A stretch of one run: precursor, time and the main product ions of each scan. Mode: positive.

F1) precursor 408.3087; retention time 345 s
strong (>30%): 81.0191 94.0268 250.1775
medium (5-30%): 89.0603 108.0423 122.0578 136.0732 150.0889 164.1045 178.1201 192.1358 206.1514 220.1671 221.1747 236.1618 248.1616 251.1808 266.1724

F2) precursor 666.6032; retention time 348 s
strong (>30%): 171.0138
medium (5-30%): 153.0033 155.0189 172.0135 391.3054 392.3075 643.5869 644.5900
weak (<5%): 156.0186 173.0111 407.3001

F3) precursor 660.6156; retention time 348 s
strong (>30%): 171.0139
medium (5-30%): 83.0861 153.0033 155.0190 172.0168 175.0965 213.1120 227.1276 369.1907 387.2001 391.3055 392.3076 469.3524 625.4283 643.5874 644.5900
weak (<5%): 111.0808 645.5856

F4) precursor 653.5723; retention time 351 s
strong (>30%): 171.0138 185.0294 581.2424 637.3042 653.5712
medium (5-30%): 147.1167 153.0033 155.0210 167.0213 169.0345 186.0329 337.0233 393.0854 469.1159 525.1801 526.1827 582.2453 638.3077

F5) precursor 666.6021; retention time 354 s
strong (>30%): 171.0138
medium (5-30%): 153.0033 155.0189 172.0135 391.3055 392.3078 643.5869 644.5900
weak (<5%): 156.0188 173.0110 407.3004

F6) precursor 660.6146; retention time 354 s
strong (>30%): 171.0139
medium (5-30%): 153.0033 155.0190 172.0165 391.3058 392.3072 643.5880 644.5898 645.5887
weak (<5%): 137.0103 156.0211 173.0134 213.1153 407.3101 447.3564 625.5876

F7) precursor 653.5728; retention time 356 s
strong (>30%): 171.0138 185.0295 653.5714
medium (5-30%): 153.0032 155.0190 167.0214 169.0370 186.0329 311.2939 337.0238 393.0871 525.1805 581.2415 582.2455 637.3042 638.3090
weak (<5%): 172.0165 469.1262

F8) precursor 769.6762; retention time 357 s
strong (>30%): 214.9856 229.0012
medium (5-30%): 197.0116 198.9910 213.0061 214.0098 215.9887 228.9799 230.0016 230.9836 232.9963 247.0117 248.0156 248.9952 769.6770
weak (<5%): 198.0146 216.9860 233.9997

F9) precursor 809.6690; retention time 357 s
strong (>30%): 809.6660
medium (5-30%): 214.9890 229.0011 232.9995 254.9668 268.9826 270.9982 769.6887
weak (<5%): 81.0709 91.9218 183.9281 213.0068 247.0144 256.9798 272.9764 599.6531 647.5983 759.5673

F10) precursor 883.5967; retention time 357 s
strong (>30%): 229.0013 254.9666 433.2979 434.2996
medium (5-30%): 91.0579 147.1199 197.0119 213.0067 214.9855 232.9999 247.0119 255.0028 256.9797 267.0900 281.1101 325.0830 409.1709 579.3849

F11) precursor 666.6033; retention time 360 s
strong (>30%): 171.0139
medium (5-30%): 153.0033 155.0189 172.0136 391.3056 392.3078 643.5873 644.5895
weak (<5%): 156.0184 173.0111 407.3002

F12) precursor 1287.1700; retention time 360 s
strong (>30%): 171.0139
medium (5-30%): 153.0033 155.0211 172.0162 214.9891 229.0012 391.3056 392.3078 643.5869 644.5905 645.5889 937.8615 938.8643 939.8599
weak (<5%): 173.0134 213.0072 247.0118 254.9668

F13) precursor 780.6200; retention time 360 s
strong (>30%): 229.0014 433.2978 601.4852 602.4904
medium (5-30%): 81.0713 95.0870 197.0146 213.0068 214.9856 230.0058 233.0000 247.0119 254.9670 281.1107 283.0891 325.0838 434.2995 603.5023

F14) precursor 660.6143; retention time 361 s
strong (>30%): 171.0139 643.5874
medium (5-30%): 153.0033 155.0190 172.0165 391.3055 392.3076 644.5897 645.5891
weak (<5%): 137.0085 173.0134 407.3007

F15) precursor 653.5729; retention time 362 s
strong (>30%): 171.0138 185.0295 653.5716
medium (5-30%): 153.0035 155.0190 167.0190 169.0345 186.0329 337.0226 525.1796 581.2417 637.3044
weak (<5%): 83.0869 172.0165 311.3005 393.0936 582.2487 638.3096

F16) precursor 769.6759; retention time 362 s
strong (>30%): 213.0063 214.9856 229.0012 247.0118 769.6747
medium (5-30%): 197.0116 198.9910 215.9890 228.9799 230.0011 230.9831 232.9963 248.9950 447.3543
weak (<5%): 231.0016 233.9996 248.0168 449.3018

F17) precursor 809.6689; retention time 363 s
strong (>30%): 809.6655
medium (5-30%): 229.0016 254.9666 268.9826 769.6723
weak (<5%): 83.0869 163.1125 197.0147 198.9944 213.0086 214.9884 232.9983 247.0152 268.9559 272.9763 522.3813 644.2799 770.6887

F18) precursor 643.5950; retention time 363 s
strong (>30%): 98.9857 171.0140
medium (5-30%): 85.1026 89.0611 95.0870 153.0054 155.0212 172.0162 391.3051
weak (<5%): 83.0866 97.1025 109.1023 119.0874 133.0877 173.0124 227.1319 392.3114 447.3519

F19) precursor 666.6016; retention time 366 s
strong (>30%): 171.0138
medium (5-30%): 153.0032 155.0189 172.0135 391.3055 392.3073 643.5869 644.5899
weak (<5%): 156.0185 173.0110 407.3002

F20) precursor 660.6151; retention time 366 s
strong (>30%): 171.0138 643.5872
medium (5-30%): 153.0033 155.0190 172.0169 391.3054 392.3076 644.5901
weak (<5%): 137.0101 173.0137 407.3001 625.5775 645.5908

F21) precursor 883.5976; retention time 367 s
strong (>30%): 229.0012 433.2981 434.3000
medium (5-30%): 91.0581 147.1199 213.0063 214.9856 232.9965 247.0119 254.9628 267.0902 281.1102 283.0833 297.1052 325.0835 339.0928 409.1715 579.3754

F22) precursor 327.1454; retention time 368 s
strong (>30%): 151.0866
medium (5-30%): 106.0666 123.0933 124.0760 152.0900 314.0782
weak (<5%): 81.0709 95.0870 133.0775

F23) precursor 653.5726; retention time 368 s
strong (>30%): 171.0139 185.0296 653.5716
medium (5-30%): 153.0033 155.0211 167.0189 169.0346 186.0328 525.1796 581.2428 637.3049
weak (<5%): 151.0260 172.0165 187.0295 207.0889 337.0238 582.2586 638.3171

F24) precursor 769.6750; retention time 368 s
strong (>30%): 213.0064 214.9857 229.0014 769.6748
medium (5-30%): 197.0114 198.9914 230.0016 230.9805 232.9964 247.0160 248.0164 248.9950
weak (<5%): 215.9890 228.9800 231.0201 267.0938 435.2852 447.3564

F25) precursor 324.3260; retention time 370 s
strong (>30%): 324.3258
medium (5-30%): 86.0978 307.1907
weak (<5%): 83.0868 87.0455 95.0870 98.9853 109.1025 121.1024 125.1341 135.1188 149.0712 256.2682 279.2005 284.2997 307.2287 307.2682 308.1987

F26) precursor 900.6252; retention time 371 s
strong (>30%): 229.0013 433.2981 434.2994
medium (5-30%): 91.0588 147.1219 197.0116 213.0065 214.9857 240.9837 247.0123 254.9627 267.0894 281.1052 283.0895 325.0765 409.1707 509.2964 579.3727

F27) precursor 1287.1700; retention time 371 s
strong (>30%): 171.0138
medium (5-30%): 153.0034 155.0190 172.0168 213.0096 214.9864 229.0016 247.0167 254.9673 391.3052 392.3157 643.5873 644.5889 645.6017 937.8671 938.8648 939.8701
weak (<5%): 233.0000

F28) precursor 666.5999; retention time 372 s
strong (>30%): 171.0138
medium (5-30%): 153.0032 155.0189 172.0136 391.3055 392.3075 643.5873 644.5900
weak (<5%): 173.0112 407.3001

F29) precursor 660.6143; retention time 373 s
strong (>30%): 171.0167 643.5875
medium (5-30%): 153.0057 155.0214 172.0168 391.3055 392.3167 644.5898 645.5910
weak (<5%): 137.0104 172.9961 173.0140 407.3004 447.3495 625.5929

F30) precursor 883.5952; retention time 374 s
strong (>30%): 147.1217 229.0013 254.9622 433.2979 434.2997
medium (5-30%): 91.0578 197.0121 213.0066 214.9854 232.9962 240.9833 247.0116 254.9988 256.9797 267.0902 281.1054 325.0774 409.1715

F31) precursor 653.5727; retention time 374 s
strong (>30%): 171.0139 185.0295 653.5717
medium (5-30%): 155.0210 167.0190 169.0346 186.0327 581.2413 637.3070
weak (<5%): 153.0054 172.0163 207.0897 337.0285 393.0915 407.3056 419.3087 525.1907 582.2532

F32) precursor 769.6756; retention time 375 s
strong (>30%): 213.0065 214.9856 229.0014 247.0118 769.6749
medium (5-30%): 197.0115 198.9910 214.0072 215.9865 230.0018 230.9836 232.9963 248.0160 248.9946 447.3556
weak (<5%): 228.9801 234.0004 267.0942

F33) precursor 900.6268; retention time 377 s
strong (>30%): 229.0013 433.2980 434.2998
medium (5-30%): 91.0578 147.1199 213.0064 214.9855 240.9872 247.0119 254.9625 267.0894 281.1051 283.0894 325.0768 409.1706 509.2964 579.3760 580.3735

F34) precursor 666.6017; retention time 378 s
strong (>30%): 171.0138
medium (5-30%): 153.0032 155.0189 172.0135 391.3054 643.5870 644.5891
weak (<5%): 156.9980 173.0112 392.3078 407.3011

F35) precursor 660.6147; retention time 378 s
strong (>30%): 171.0138 643.5874
medium (5-30%): 153.0054 155.0190 172.0163 391.3056 392.3073 644.5893 645.5886
weak (<5%): 137.0102 156.0217 173.0135 407.3006 625.5734

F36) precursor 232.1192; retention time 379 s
strong (>30%): 83.0609 150.0661
medium (5-30%): 107.0607 148.0867 151.0698 174.1301 188.0916

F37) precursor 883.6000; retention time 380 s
strong (>30%): 229.0013 254.9624 433.2979 434.3000
medium (5-30%): 91.0578 147.1201 197.0117 213.0061 214.9858 240.9832 247.0117 254.9986 267.0903 268.9783 281.1060 297.1053 325.0764 409.1721

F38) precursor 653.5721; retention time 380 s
strong (>30%): 171.0138 185.0295 653.5712
medium (5-30%): 153.0031 155.0211 167.0213 169.0345 186.0329
weak (<5%): 170.0370 172.0164 185.0065 187.0297 207.0891 401.2961 419.3088 525.1907 581.2537 637.3018

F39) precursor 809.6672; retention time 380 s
strong (>30%): 809.6653
medium (5-30%): 214.9855 229.0048 254.9660 268.9828 769.6718
weak (<5%): 81.0712 213.0080 232.9991 247.0156 248.9942 272.9753 274.9930 285.0119 760.5797 770.6844

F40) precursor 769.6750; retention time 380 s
strong (>30%): 214.9856 229.0013 247.0117 769.6749
medium (5-30%): 197.0117 198.9911 213.0064 214.0100 215.9861 230.0015 230.9834 231.0015 232.9963 248.0118 248.9905 435.2862
weak (<5%): 231.0202 281.1093

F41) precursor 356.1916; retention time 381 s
strong (>30%): 89.0602 133.0858 151.0868 283.1747
medium (5-30%): 81.0714 95.0870 138.0564 177.1117 205.1091 284.1833 311.1751 312.1767
weak (<5%): 90.0645 161.0838 195.1246 284.1544 308.1330 356.1936

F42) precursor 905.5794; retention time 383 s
strong (>30%): 905.5778
medium (5-30%): 91.0536 91.0589 167.0569 225.0446 229.0054 239.0981 285.0131 299.0671 355.0770 359.0288 429.0957
weak (<5%): 221.0877 300.0693 433.3057 447.8109 550.4395 869.7332

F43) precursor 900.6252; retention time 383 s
strong (>30%): 229.0013 433.2981 434.2999
medium (5-30%): 91.0588 147.1199 197.0144 213.0063 214.9856 240.9873 247.0161 254.9624 254.9987 267.0944 281.1053 325.0832 409.1715 509.2944 579.3748

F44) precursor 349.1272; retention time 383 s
strong (>30%): 151.0966 349.1269
medium (5-30%): 85.1026 89.0603 133.0876 173.0710 179.0939 305.2700
weak (<5%): 79.9844 87.0451 97.1028 107.0715 134.9709 161.0830 172.0618 223.9169 243.2402 319.2565

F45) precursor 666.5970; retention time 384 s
strong (>30%): 171.0138
medium (5-30%): 153.0032 155.0189 172.0136 391.3055 643.5870 644.5895
weak (<5%): 156.0183 173.0112 392.3074 407.3000

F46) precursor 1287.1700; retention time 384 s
strong (>30%): 171.0138
medium (5-30%): 153.0054 155.0189 172.0166 214.9857 229.0013 247.0159 391.3053 392.3072 407.3015 643.5884 644.5901 645.5868 937.8588 938.8592 939.8568
weak (<5%): 173.0134 233.0001

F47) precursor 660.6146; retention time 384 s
strong (>30%): 171.0138 643.5875
medium (5-30%): 153.0033 155.0190 172.0165 391.3055 392.3072 644.5897 645.5904
weak (<5%): 137.0086 156.0209 173.0137 407.2997 626.5997

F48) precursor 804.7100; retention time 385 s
strong (>30%): 214.9857 229.0051 769.6736 770.6749
medium (5-30%): 197.0144 198.9925 213.0064 230.0053 230.9834 232.9960 247.0162 248.9941 447.3519 771.6906
weak (<5%): 231.0018 231.0214 281.1076 786.8069

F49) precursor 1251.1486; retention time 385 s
strong (>30%): 240.9834 254.9667 255.0030 268.9781 274.9898
medium (5-30%): 241.9836 242.9848 255.9628 255.9988 256.9781 257.9831 258.9984 269.9778 270.9960 272.9726 289.0094 493.2650 507.2903

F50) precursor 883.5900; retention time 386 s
strong (>30%): 229.0012 254.9624 433.2982 434.3001
medium (5-30%): 91.0579 147.1199 197.0146 213.0063 214.9856 232.9961 240.9870 247.0123 254.9986 267.0905 281.1053 283.0891 325.0769 409.1718

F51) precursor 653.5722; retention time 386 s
strong (>30%): 171.0138 185.0295 653.5715
medium (5-30%): 153.0055 155.0190 167.0214 169.0346 186.0327
weak (<5%): 151.0260 172.0160 581.2452 637.3132

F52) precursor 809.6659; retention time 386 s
strong (>30%): 809.6652
medium (5-30%): 229.0014 769.6777
weak (<5%): 213.0079 214.9895 230.9828 232.9994 239.7539 247.0147 254.9631 256.9812 268.9835 270.9954 272.9759 274.9946 703.5677 768.1566 770.6911

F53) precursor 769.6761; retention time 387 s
strong (>30%): 214.9856 229.0013 769.6753
medium (5-30%): 197.0116 198.9911 213.0064 215.9856 230.0014 230.9797 232.9960 247.0119 248.9907
weak (<5%): 214.0060 231.0192 248.0122 281.1055 435.2776 447.3468

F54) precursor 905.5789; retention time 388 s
strong (>30%): 905.5803
medium (5-30%): 91.0588 167.0579 225.0446 239.0986 299.0665 355.0687 359.0288 429.0946
weak (<5%): 149.0469 229.0043 285.0135 299.0345 360.0377 414.1873 601.4973 652.8518 902.0204

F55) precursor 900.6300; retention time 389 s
strong (>30%): 229.0011 433.2979 434.2997
medium (5-30%): 91.0578 147.1199 213.0065 214.9854 232.9963 247.0118 254.9623 254.9992 267.0891 281.1055 283.0896 325.0767 409.1718 509.2957 579.3743

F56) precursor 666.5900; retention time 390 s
strong (>30%): 171.0139
medium (5-30%): 153.0033 155.0189 172.0135 391.3055 392.3076 643.5875 644.5892
weak (<5%): 156.0188 173.0110 407.3000

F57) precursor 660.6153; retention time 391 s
strong (>30%): 171.0138 643.5872
medium (5-30%): 153.0054 155.0189 172.0165 391.3054 392.3079 644.5899 645.5910
weak (<5%): 173.0136 407.3014 447.3542 625.5928

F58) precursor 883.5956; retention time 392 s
strong (>30%): 229.0013 433.2978 434.3000
medium (5-30%): 91.0578 147.1219 197.0146 213.0064 214.9857 232.9999 240.9873 247.0116 254.9623 254.9989 267.0942 281.1054 325.0776 409.1727 579.3857

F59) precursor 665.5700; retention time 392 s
strong (>30%): 171.0138
medium (5-30%): 153.0033 155.0189 172.0135 391.3053 643.5869 665.5688
weak (<5%): 392.3072 407.3005 644.5897

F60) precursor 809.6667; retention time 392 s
strong (>30%): 809.6649
weak (<5%): 174.8643 213.0088 214.9868 229.0018 232.9996 247.0147 254.9664 256.9807 259.7670 268.9830 270.9968 272.9759 769.6892 770.6782

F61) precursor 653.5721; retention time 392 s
strong (>30%): 171.0138 185.0295 653.5714
medium (5-30%): 153.0034 155.0189 167.0188 169.0346 186.0299
weak (<5%): 151.0260 172.0161 187.0295 193.0733 207.0893 419.3081 581.2516

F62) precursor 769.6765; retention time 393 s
strong (>30%): 213.0062 214.9854 229.0011 247.0114 769.6762
medium (5-30%): 197.0115 198.9907 214.0098 215.9856 230.0049 230.9833 232.9962 248.0130 248.9948
weak (<5%): 231.0014 233.9997 267.0937 447.3553

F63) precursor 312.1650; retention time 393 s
strong (>30%): 89.0611 133.0859 239.1485
medium (5-30%): 91.0554 138.0551 177.1147 239.1259 240.1559 267.1480 271.1696 277.2197
weak (<5%): 81.0710 95.0868 134.0904 137.0723 151.0980 268.1009 312.1689

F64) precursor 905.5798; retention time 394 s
strong (>30%): 905.5787
medium (5-30%): 91.0587 167.0575 225.0470 239.0990 299.0678 355.0767
weak (<5%): 149.0314 149.0466 170.9061 180.9598 229.0033 233.2814 285.0120 359.0331 429.0945 636.9986 818.8547

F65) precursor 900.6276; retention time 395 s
strong (>30%): 229.0013 433.2977 434.2997
medium (5-30%): 91.0579 147.1198 213.0067 214.9857 247.0160 254.9630 267.0892 281.1056 325.0763 339.0925 409.1718 435.2990 493.2675 509.2961 579.3762

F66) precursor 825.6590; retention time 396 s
strong (>30%): 825.6562
weak (<5%): 109.1033 224.8930 322.6939 363.6795 790.6450

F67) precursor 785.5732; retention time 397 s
strong (>30%): 785.5748
medium (5-30%): 229.0014 247.0155
weak (<5%): 91.9231 180.0725 197.0144 213.0096 214.9881 230.0029 231.0014 403.4905 449.2961 475.3741 535.2011 551.1987 651.2933 769.4752 773.4937

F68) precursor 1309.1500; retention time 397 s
strong (>30%): 665.5688 666.5715
medium (5-30%): 667.5704

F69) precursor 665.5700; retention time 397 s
strong (>30%): 171.0138 665.5689
medium (5-30%): 153.0032 155.0189 391.3053 643.5868
weak (<5%): 172.0136 392.3087 407.3005 644.5908

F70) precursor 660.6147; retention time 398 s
strong (>30%): 171.0138 643.5867
medium (5-30%): 153.0053 155.0211 172.0165 391.3040 392.3180 644.5905 645.5987
weak (<5%): 173.0126 283.2656 660.6190

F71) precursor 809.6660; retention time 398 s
strong (>30%): 809.6651
weak (<5%): 229.0043

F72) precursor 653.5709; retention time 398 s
strong (>30%): 171.0137 185.0295 653.5712
medium (5-30%): 155.0189 167.0213 169.0345 186.0328
weak (<5%): 151.0259 153.0054 172.0160 187.0296 419.3054

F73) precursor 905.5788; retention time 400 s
strong (>30%): 905.5802
weak (<5%): 91.0587 149.0464 167.0576 239.0987 274.8748 299.0663 355.0753 356.0756 359.0345 429.0939 533.9365 869.7415

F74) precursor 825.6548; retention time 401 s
strong (>30%): 825.6573
weak (<5%): 158.0831 200.2392 223.9765

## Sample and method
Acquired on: Q Exactive
Study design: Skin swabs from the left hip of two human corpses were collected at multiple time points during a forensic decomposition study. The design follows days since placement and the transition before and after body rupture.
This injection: run type: blank
Dataset: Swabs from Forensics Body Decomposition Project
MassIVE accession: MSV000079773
